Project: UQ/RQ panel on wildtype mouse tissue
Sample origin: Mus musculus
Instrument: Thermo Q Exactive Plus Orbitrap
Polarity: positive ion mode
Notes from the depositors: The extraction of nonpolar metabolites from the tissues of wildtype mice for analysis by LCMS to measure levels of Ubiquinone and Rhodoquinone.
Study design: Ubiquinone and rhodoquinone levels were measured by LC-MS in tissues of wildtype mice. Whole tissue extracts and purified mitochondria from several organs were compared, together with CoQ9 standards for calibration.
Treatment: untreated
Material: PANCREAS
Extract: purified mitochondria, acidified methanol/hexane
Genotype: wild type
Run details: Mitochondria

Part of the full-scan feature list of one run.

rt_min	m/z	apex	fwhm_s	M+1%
9.70	636.388	2.3e4	2	57
9.70	673.342	2.3e4	1	-
9.70	657.368	6.1e4	1	31
9.70	701.401	4.9e4	1	45
9.70	650.390	3.3e4	1	-
9.70	773.445	3.0e4	2	-
9.70	689.505	3.0e4	1	-
9.70	819.587	2.8e4	1	-
9.70	694.418	2.6e4	1	-
9.70	713.450	2.3e4	3	-
9.70	623.868	2.1e4	1	-
9.70	730.424	2.9e4	5	-
9.70	815.655	2.8e4	1	-
9.70	625.392	2.5e4	2	-
9.70	667.480	2.1e4	1	-
9.71	774.540	6.7e4	1	-
9.71	837.457	4.2e4	1	-
9.71	638.652	4.0e4	4	-
9.71	817.469	3.9e4	2	-
9.71	688.524	2.6e4	4	-
9.71	842.682	6.3e4	2	59
9.71	905.471	5.0e4	4	-
9.71	716.530	4.6e4	9	-
9.71	792.025	4.1e4	3	-
9.71	736.568	3.0e4	2	-
9.71	743.543	2.9e4	1	-
9.71	866.661	2.9e4	2	-
9.71	693.455	2.6e4	1	-
9.71	751.538	5.5e4	4	-
9.71	904.464	5.3e4	1	-
9.71	823.463	4.7e4	5	-
9.71	726.533	3.9e4	8	-
9.71	833.466	3.7e4	3	-
9.71	795.430	3.4e4	2	-
9.71	789.010	2.9e4	1	-
9.71	839.974	2.8e4	2	128
9.71	813.502	2.7e4	1	-
9.71	821.569	2.6e4	1	-
9.71	872.004	2.4e4	2	-
9.71	887.003	2.3e4	1	-
9.71	911.511	7.0e4	2	-
9.71	800.482	6.3e4	3	-
9.71	809.474	5.7e4	2	-
9.71	900.479	5.1e4	1	-
9.71	812.048	4.9e4	3	-
9.71	793.030	4.7e4	2	66
9.71	986.418	4.7e4	1	-
9.71	985.405	4.5e4	4	-
9.71	805.037	4.1e4	2	-
9.71	800.048	4.0e4	3	-
9.71	928.772	3.8e4	5	-
9.71	806.039	3.6e4	3	-
9.71	796.028	3.4e4	2	-
9.71	815.499	3.4e4	2	-
9.71	839.992	2.7e4	1	-
9.71	706.533	2.3e4	2	-
9.71	655.572	2.2e4	1	-
9.71	605.414	2.2e4	2	-
9.71	798.019	2.2e4	1	-
9.72	814.647	6.0e4	3	-
9.72	872.485	5.2e4	1	-
9.72	906.472	4.1e4	2	-
9.72	914.485	3.6e4	1	-
9.72	731.577	3.6e4	1	-
9.72	843.669	3.2e4	6	-
9.72	873.981	3.1e4	1	-
9.72	820.012	2.5e4	2	-
9.72	808.043	2.4e4	2	-
9.72	896.022	2.4e4	1	-
9.72	632.150	2.3e4	1	-
9.72	649.435	2.3e4	2	-
9.72	625.745	2.3e4	1	-
9.72	976.404	6.0e4	2	70
9.72	924.497	5.9e4	2	-
9.72	950.380	5.4e4	1	-
9.72	843.973	4.6e4	1	-
9.72	845.991	4.2e4	3	-
9.72	813.672	4.1e4	3	-
9.72	874.738	3.8e4	1	-
9.72	958.411	3.6e4	1	75
9.72	622.750	3.1e4	2	-
9.72	960.385	3.1e4	1	-
9.72	930.961	3.1e4	1	-
9.72	607.658	2.7e4	2	-
9.72	917.963	2.4e4	1	-
9.72	702.189	2.2e4	2	-
9.72	974.393	4.3e4	2	-
9.72	975.434	4.2e4	2	-
9.72	880.998	3.3e4	2	-
9.72	970.395	3.2e4	1	92
9.72	938.536	2.9e4	1	-
9.72	707.366	2.7e4	3	-
9.72	858.998	2.7e4	1	-
9.72	946.957	2.5e4	1	-
9.72	910.516	7.2e4	2	-
9.72	950.411	4.9e4	2	93
9.72	799.541	4.4e4	3	-
9.72	817.487	4.2e4	2	-
9.72	951.568	3.6e4	2	-
9.72	889.014	2.8e4	1	-
9.72	836.976	2.7e4	2	-
9.72	938.948	2.4e4	1	-
9.72	797.033	2.4e4	3	-
9.73	619.310	4.7e4	7	-
9.73	956.419	2.9e4	1	-
9.73	648.676	2.6e4	2	-
9.73	808.031	2.4e4	2	-
9.73	824.459	7.5e4	4	-
9.73	663.338	3.6e4	6	-
9.73	633.768	3.0e4	1	-
9.73	689.731	2.8e4	1	-
9.73	803.026	2.8e4	3	-
9.73	690.726	2.3e4	1	-
9.73	828.009	2.3e4	1	-
9.73	799.034	4.3e4	5	-
9.73	926.958	3.2e4	1	-
9.73	966.416	3.1e4	3	97
9.73	613.149	2.2e4	1	-
9.73	868.988	4.9e4	5	-
9.73	874.999	4.8e4	3	-
9.73	958.429	4.4e4	1	-
9.73	835.479	3.9e4	3	-
9.73	954.437	3.9e4	1	-
9.73	972.428	3.4e4	2	-
9.73	969.418	3.2e4	2	-
9.73	983.429	2.8e4	2	-
9.73	830.980	2.8e4	1	159
9.73	823.022	2.4e4	2	-
9.73	791.028	2.4e4	3	-
9.74	857.990	5.1e4	3	-
9.74	886.995	4.8e4	2	70
9.74	837.982	4.3e4	1	-
9.74	706.543	3.7e4	1	-
9.74	957.443	3.7e4	2	-
9.74	930.463	3.6e4	1	-
9.74	988.412	3.2e4	3	83
9.74	830.001	3.0e4	2	-
9.74	827.002	2.9e4	2	-
9.74	790.021	2.6e4	3	-
9.74	784.032	2.6e4	2	-
9.74	992.414	2.4e4	1	-
9.74	829.481	6.8e4	2	-
9.74	891.997	5.5e4	3	-
9.74	937.544	5.4e4	3	68
9.74	844.991	5.3e4	4	-
9.74	837.995	5.2e4	3	74
9.74	878.989	4.9e4	2	-
9.74	961.419	4.5e4	3	-
9.74	885.987	4.2e4	2	-
9.74	850.982	3.8e4	3	-
9.74	930.945	3.8e4	1	-
9.74	903.982	3.7e4	3	-
9.74	974.420	3.6e4	1	-
9.74	831.996	3.6e4	2	-
9.74	924.964	3.5e4	2	-
9.74	984.408	3.5e4	3	-
9.74	944.970	3.3e4	2	84
9.74	943.957	3.3e4	2	-
9.74	601.515	3.3e4	2	-
9.74	953.972	3.0e4	1	181
9.74	834.996	2.9e4	4	-
9.74	836.018	2.9e4	4	-
9.74	804.033	2.7e4	4	-
9.74	786.024	2.7e4	2	72
9.74	941.959	2.6e4	2	71
9.74	996.422	2.3e4	3	-
9.74	798.026	2.2e4	3	-
9.74	854.476	7.9e4	4	65
9.74	920.488	7.3e4	5	-
9.74	844.469	7.1e4	2	-
9.74	843.985	5.5e4	1	-
9.74	841.993	5.4e4	2	-
9.74	869.981	5.2e4	3	-
9.74	854.974	5.0e4	2	-
9.74	879.986	4.7e4	3	84
9.74	848.983	4.6e4	2	-
9.74	858.977	4.6e4	1	-
9.74	877.995	4.4e4	4	-
9.74	872.997	4.4e4	2	-
9.74	968.473	4.2e4	1	-
9.74	840.987	4.0e4	1	-
9.74	861.987	3.9e4	3	85
9.74	897.991	3.9e4	4	-
9.74	850.994	3.9e4	3	-
9.74	851.983	3.9e4	2	-
9.74	838.976	3.8e4	2	-
9.74	935.511	3.8e4	1	-
9.74	896.988	3.7e4	2	-
9.74	833.991	3.3e4	1	-
9.74	826.032	3.3e4	2	-
9.74	948.956	3.2e4	1	-
9.74	922.969	3.1e4	1	-
9.74	819.016	3.1e4	1	-
9.74	994.418	3.1e4	2	-
9.74	910.960	3.0e4	1	-
9.74	981.413	3.0e4	1	-
9.74	833.024	3.0e4	1	-
9.74	779.429	2.8e4	5	-
9.74	759.457	2.7e4	1	-
9.74	912.971	2.6e4	3	-
9.74	960.413	2.5e4	2	-
9.74	914.973	2.3e4	2	89
9.74	868.469	7.4e4	6	-
9.74	811.024	5.3e4	4	66
9.74	894.011	5.0e4	2	-
9.74	918.970	4.8e4	3	80
9.74	847.974	4.6e4	2	-
9.74	873.987	4.4e4	1	-
9.74	871.991	4.2e4	2	-
9.74	853.991	4.2e4	2	-
9.74	814.055	3.6e4	1	-
9.74	793.023	3.5e4	3	-
9.74	923.959	3.3e4	2	-
9.74	801.046	3.3e4	3	-
9.74	916.963	3.2e4	2	-
9.74	991.412	3.1e4	2	-
9.74	965.560	3.1e4	2	-
9.74	929.585	3.0e4	1	-
9.74	830.996	3.0e4	1	-
9.74	806.027	2.9e4	2	-
9.74	820.019	2.9e4	5	-
9.74	929.953	2.8e4	2	-
9.74	957.933	2.8e4	1	78
9.74	902.985	2.6e4	1	-
9.74	632.645	2.5e4	1	-
9.75	919.488	7.8e4	3	-
9.75	921.508	7.1e4	5	-
9.75	931.455	7.0e4	8	71
9.75	908.503	6.1e4	5	-
9.75	864.995	6.1e4	3	-
9.75	865.985	5.6e4	4	-
9.75	907.492	5.5e4	3	-
9.75	893.000	5.5e4	2	-
9.75	890.995	5.1e4	3	-
9.75	842.478	5.1e4	2	108
9.75	927.501	5.1e4	3	-
9.75	906.483	4.5e4	3	-
9.75	882.995	4.4e4	3	-
9.75	875.997	3.5e4	2	-
9.75	860.978	3.5e4	1	-
9.75	888.973	3.4e4	1	-
9.75	818.651	3.1e4	3	-
9.75	810.030	2.7e4	3	-
9.75	836.986	2.6e4	1	-
9.75	928.448	2.6e4	3	-
9.75	925.970	2.5e4	2	-
9.75	886.760	2.5e4	10	-
9.75	829.503	5.6e4	2	76
9.75	927.485	4.8e4	3	-
9.75	799.540	4.6e4	4	-
9.75	924.947	2.3e4	1	-
9.75	820.451	7.3e4	4	-
9.75	774.617	4.6e4	2	-
9.75	913.476	4.1e4	1	-
9.75	814.039	3.9e4	2	-
9.75	866.659	2.5e4	2	-
9.75	824.028	2.2e4	2	-
9.75	842.663	4.3e4	3	-
9.75	950.548	4.0e4	1	-
9.75	608.392	3.7e4	3	-
9.75	627.210	3.5e4	3	-
9.75	877.003	3.2e4	2	-
9.75	884.986	3.0e4	1	-
9.75	858.987	2.3e4	2	-
9.76	935.530	4.5e4	2	-
9.76	840.999	2.9e4	1	-
9.76	800.040	2.7e4	2	-
9.76	844.456	6.5e4	3	-
9.76	917.461	6.3e4	1	80
9.76	953.469	4.7e4	3	-
9.76	868.003	4.5e4	2	-
9.76	782.809	4.0e4	5	-
9.76	892.993	3.9e4	2	-
9.76	802.040	3.6e4	5	-
9.76	938.520	3.1e4	2	-
9.76	827.015	2.8e4	2	-
9.76	983.471	2.6e4	1	-
9.76	840.001	2.4e4	2	-
9.76	628.201	2.4e4	3	-
9.76	891.639	7.1e4	1	-
9.76	736.585	4.1e4	16	-
9.76	743.552	3.5e4	6	-
9.76	956.451	2.6e4	1	-
9.76	676.522	2.4e4	9	-
9.76	714.509	7.6e4	9	45
9.76	719.540	4.9e4	11	-
9.76	801.486	3.7e4	1	-
9.76	968.481	3.6e4	1	-
9.76	914.435	3.0e4	1	-
9.76	991.429	2.8e4	2	-
9.76	816.027	2.4e4	3	-
9.76	971.445	2.2e4	1	-
9.77	924.502	6.2e4	5	-
9.77	919.477	6.1e4	2	-
9.77	982.478	4.1e4	1	-
9.77	610.334	4.0e4	4	-
9.77	930.444	3.4e4	2	-
9.77	815.039	3.1e4	2	-
9.77	843.012	2.7e4	2	-
9.77	839.001	2.6e4	2	-
9.77	919.981	2.4e4	1	-
9.77	953.487	4.6e4	3	-
9.77	829.537	4.4e4	1	-
9.77	929.448	3.6e4	2	-
9.77	904.975	2.9e4	2	-
9.77	845.006	2.9e4	2	-
9.77	823.596	2.4e4	2	-
9.77	825.029	2.2e4	2	-
9.77	823.435	2.8e4	1	-
9.77	994.401	2.2e4	1	-
9.77	626.205	2.8e4	5	-
9.77	658.254	2.4e4	3	-
9.77	666.363	2.2e4	5	-
9.78	828.532	7.6e4	4	-
9.78	928.582	6.7e4	8	-
9.78	866.472	6.7e4	5	-
9.78	822.610	4.9e4	9	-
9.78	933.545	3.1e4	2	-
9.78	759.456	2.7e4	2	-
9.78	956.476	2.3e4	2	-
9.78	828.520	7.0e4	1	-
9.78	815.532	5.8e4	3	-
9.78	934.519	5.5e4	2	-
9.78	782.869	4.5e4	6	-
9.78	815.682	4.1e4	6	-
9.78	960.551	2.7e4	1	-
9.78	893.647	2.4e4	14	-
9.78	717.538	2.2e4	3	-
9.78	850.466	6.0e4	11	-
9.78	932.473	5.0e4	1	-
9.78	900.473	4.6e4	3	-
9.78	829.023	3.4e4	2	65
9.78	957.518	2.3e4	1	-
9.78	902.751	5.3e4	5	-
9.78	869.453	4.5e4	3	-
9.78	854.571	3.4e4	1	-
9.78	954.461	3.0e4	4	-
9.78	678.226	2.3e4	4	-
9.78	878.994	2.2e4	1	-
9.79	940.482	5.9e4	1	-
9.79	982.494	4.3e4	6	-
9.79	826.681	4.2e4	14	-
9.79	929.587	3.3e4	14	-
9.79	973.427	4.5e4	3	62
9.79	864.601	2.7e4	1	-
9.79	831.543	2.3e4	2	-
9.79	721.567	4.6e4	6	-
9.79	835.598	7.8e4	4	-
9.79	969.373	6.0e4	3	64
9.79	968.406	6.0e4	2	-
9.79	625.318	2.3e4	1	-
9.79	705.562	2.1e4	6	-
9.80	656.570	4.7e4	15	-
9.80	874.747	3.3e4	1	-
9.80	986.460	2.3e4	5	-
9.80	907.444	7.9e4	3	67
9.80	940.479	7.2e4	14	-
9.80	864.590	3.8e4	1	-
9.80	937.451	3.6e4	5	-
9.80	996.523	3.0e4	3	-
9.80	846.614	2.7e4	3	-
9.80	915.452	7.3e4	9	-
9.80	971.427	5.0e4	3	-
9.80	932.445	4.3e4	3	-
9.80	980.472	3.3e4	2	-
9.80	960.404	3.1e4	1	-
9.80	975.438	3.1e4	3	-
9.80	976.429	2.2e4	3	-
9.80	946.504	7.4e4	1	-
9.80	992.478	6.9e4	4	-
9.80	853.462	4.5e4	3	-
9.80	793.699	3.9e4	7	-
9.80	962.410	3.9e4	2	61
9.80	978.462	3.5e4	3	-
9.80	929.413	3.3e4	2	-
9.80	993.452	2.9e4	1	-
9.81	857.429	4.2e4	5	-
9.81	619.190	2.3e4	2	46
9.81	800.659	2.3e4	7	-
9.81	994.509	3.9e4	4	-
9.81	820.595	3.0e4	2	-
9.81	616.189	2.9e4	2	50
9.81	743.554	2.6e4	2	-
9.81	964.470	4.3e4	3	-
9.81	826.481	3.2e4	1	-
9.81	827.682	2.3e4	10	-
9.81	633.581	2.2e4	14	-
9.81	865.586	4.0e4	3	-
9.81	970.492	2.2e4	1	-
9.82	607.559	3.7e4	15	-
9.82	892.644	6.9e4	9	-
9.82	880.456	6.4e4	1	-
9.82	792.673	6.1e4	11	-
9.82	903.562	5.0e4	3	-
9.82	978.474	4.2e4	8	-
9.82	803.431	3.8e4	7	-
9.82	856.433	4.7e4	6	-
9.82	900.519	4.2e4	4	88
9.82	971.418	3.0e4	1	-
9.82	912.439	3.0e4	5	-
